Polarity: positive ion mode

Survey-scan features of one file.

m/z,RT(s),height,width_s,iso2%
203.063,206,9.5e3,3,-
220.023,206,2.4e3,19,-
805.189,206,1.0e4,2,-
805.587,206,9.8e3,2,-
805.785,206,5.9e3,3,-
804.984,206,4.9e3,2,-
812.976,206,2.5e3,2,-
873.938,207,2.2e3,3,-
199.188,207,3.7e3,112,-
637.865,207,2.6e3,2,-
204.889,207,2.0e3,89,-
707.953,207,2.0e3,2,-
256.951,207,2.8e3,7,-
723.405,207,2.7e3,2,-
278.027,207,2.0e3,33,-
239.969,207,9.0e3,3,-
638.014,208,1.1e4,2,-
615.700,208,4.0e3,2,-
615.901,208,3.4e3,3,-
615.501,208,2.5e3,3,-
769.621,208,2.4e3,2,-
650.663,208,2.2e3,2,-
488.500,208,2.0e3,2,-
506.256,208,3.3e3,2,-
644.051,208,2.1e3,2,-
769.435,208,3.9e3,2,-
869.825,208,2.1e3,2,-
869.419,208,2.0e3,3,-
573.279,209,3.8e3,2,-
592.253,209,3.0e3,2,-
395.172,209,2.2e3,2,-
724.692,209,2.1e3,3,-
869.619,209,2.1e3,3,-
240.965,209,1.9e3,8,-
761.592,209,1.9e3,12,-
304.249,209,1.1e4,2,-
940.001,209,2.4e3,3,-
145.003,210,2.2e3,8,-
203.033,210,2.1e3,39,-
331.210,210,8.5e3,4,-
282.903,210,3.6e3,3,-
639.356,210,1.9e3,2,-
98.984,211,5.7e3,3,-
183.077,211,3.6e3,2,-
271.913,211,2.7e3,11,-
205.058,211,2.1e3,3,-
280.098,211,6.1e3,1,-
100.112,211,4.1e3,1,-
361.870,211,2.4e3,2,-
200.939,211,1.9e3,2,-
435.218,211,3.5e3,2,-
652.325,211,3.2e3,2,-
185.022,212,6.6e3,95,-
257.975,212,6.7e3,14,-
176.553,212,3.1e3,199,-
171.150,213,5.6e3,3,-
620.254,213,3.1e3,2,-
712.048,213,4.6e3,2,-
249.919,213,2.1e3,5,-
816.399,214,2.5e3,3,-
230.889,214,2.0e3,8,-
678.572,214,5.8e3,2,-
848.210,214,5.4e3,2,-
847.960,214,5.3e3,2,-
678.773,214,5.2e3,2,-
648.766,214,4.0e3,2,-
678.975,214,3.8e3,3,-
678.369,214,3.3e3,2,-
847.711,214,3.2e3,2,-
816.799,214,2.3e3,2,-
679.172,214,2.3e3,2,-
154.004,214,2.3e3,27,-
56.966,214,2.1e3,86,-
816.599,214,2.5e3,2,-
399.769,214,2.2e3,12,-
779.398,214,5.0e3,3,-
286.200,214,3.8e3,2,-
209.201,215,2.6e3,4,-
733.288,215,2.6e3,2,-
720.304,215,2.4e3,2,-
258.130,215,2.2e3,17,-
256.954,216,3.0e3,14,-
732.546,216,2.0e3,2,-
613.343,216,1.0e4,2,-
725.845,216,4.3e3,3,-
733.828,216,4.3e3,1,-
970.423,216,3.0e3,2,-
717.862,216,2.9e3,2,-
489.889,216,2.4e3,2,-
736.835,216,2.1e3,2,-
998.494,216,2.7e3,4,-
118.064,217,7.4e3,7,-
236.168,217,5.6e3,4,-
733.071,217,4.2e3,3,-
998.503,217,3.2e3,3,-
998.300,217,2.2e3,3,-
217.104,217,7.5e3,2,-
199.130,217,5.5e3,2,-
295.049,217,4.9e3,3,-
646.575,218,9.6e3,3,-
861.425,218,3.6e3,2,-
233.202,218,1.1e4,3,-
646.323,218,6.5e3,3,-
861.758,218,4.3e3,3,-
647.074,218,3.7e3,3,-
312.152,218,2.7e3,3,-
709.441,218,2.2e3,2,-
736.148,219,6.6e3,3,-
456.187,219,4.6e3,2,-
218.974,219,2.4e3,16,-
249.918,219,2.3e3,8,-
736.397,219,1.0e4,3,-
257.975,219,6.3e3,7,-
331.202,219,1.0e4,2,-
257.979,219,6.0e3,4,-
703.576,219,5.8e3,21,-
788.931,219,4.5e3,3,-
234.203,219,3.3e3,3,-
788.680,219,3.0e3,2,-
725.555,219,2.2e3,16,-
56.966,220,2.5e3,12,-
704.577,220,2.4e3,22,-
371.264,221,3.4e3,22,-
737.402,221,4.4e3,3,-
884.879,221,4.3e3,3,-
884.681,221,4.3e3,2,-
737.234,221,3.1e3,3,-
884.488,221,3.1e3,3,-
885.083,221,2.8e3,2,-
884.479,221,3.0e3,3,-
737.739,221,2.9e3,2,-
547.780,222,3.5e3,2,-
177.952,222,2.6e3,57,-
523.003,222,1.9e3,1,-
272.933,222,9.7e3,43,-
236.073,222,2.0e3,4,-
218.151,222,4.3e3,92,-
289.926,222,2.2e3,76,-
258.133,222,2.0e3,3,-
271.913,223,2.3e3,7,-
537.676,223,2.2e3,2,-
913.906,223,2.4e3,2,-
814.838,224,2.2e3,2,-
591.316,224,1.2e4,2,13
857.798,224,2.1e3,2,-
736.647,225,1.9e3,2,-
891.236,225,2.2e3,3,-
891.039,225,2.9e3,2,-
742.531,225,2.4e3,3,-
147.034,225,2.4e3,88,-
890.834,225,2.2e3,1,-
742.699,225,2.1e3,2,-
272.936,225,9.3e3,3,-
264.121,225,5.9e3,3,-
771.374,225,3.1e3,2,-
242.002,225,2.0e3,2,-
280.098,225,2.0e3,16,-
326.084,226,2.5e3,2,-
89.507,226,2.1e3,47,-
837.453,226,2.1e3,2,-
762.253,226,3.9e3,3,-
271.920,226,2.4e3,3,-
762.587,226,2.1e3,3,-
768.237,226,1.9e3,3,-
914.092,226,7.5e3,3,-
914.297,226,6.3e3,3,-
761.752,226,5.8e3,3,-
913.894,226,5.6e3,3,-
762.244,226,4.8e3,3,-
914.497,226,4.3e3,3,-
773.417,226,3.7e3,2,-
773.164,226,3.3e3,3,-
913.689,226,2.6e3,2,-
762.599,226,2.1e3,4,-
761.912,227,7.3e3,3,-
257.975,227,6.0e3,7,-
385.147,228,1.0e4,3,-
218.974,228,2.3e3,12,-
399.263,228,2.3e3,23,-
505.722,228,6.2e3,2,-
855.400,228,1.9e3,2,-
282.907,228,3.6e3,18,-
230.889,229,2.0e3,59,-
204.175,229,3.9e3,2,-
363.218,229,2.4e3,3,-
844.250,230,4.7e3,3,-
398.761,230,4.5e3,25,-
844.452,230,4.1e3,2,-
844.052,230,3.4e3,3,-
676.798,230,3.3e3,2,-
657.818,230,2.6e3,2,-
844.651,230,2.6e3,2,-
871.975,230,2.5e3,2,-
239.966,230,9.7e3,58,-
315.176,230,3.8e3,4,-
872.219,230,2.9e3,2,-
260.925,230,2.8e3,79,-
732.553,231,4.0e3,22,-
806.564,231,2.4e3,8,-
389.253,231,2.2e3,3,-
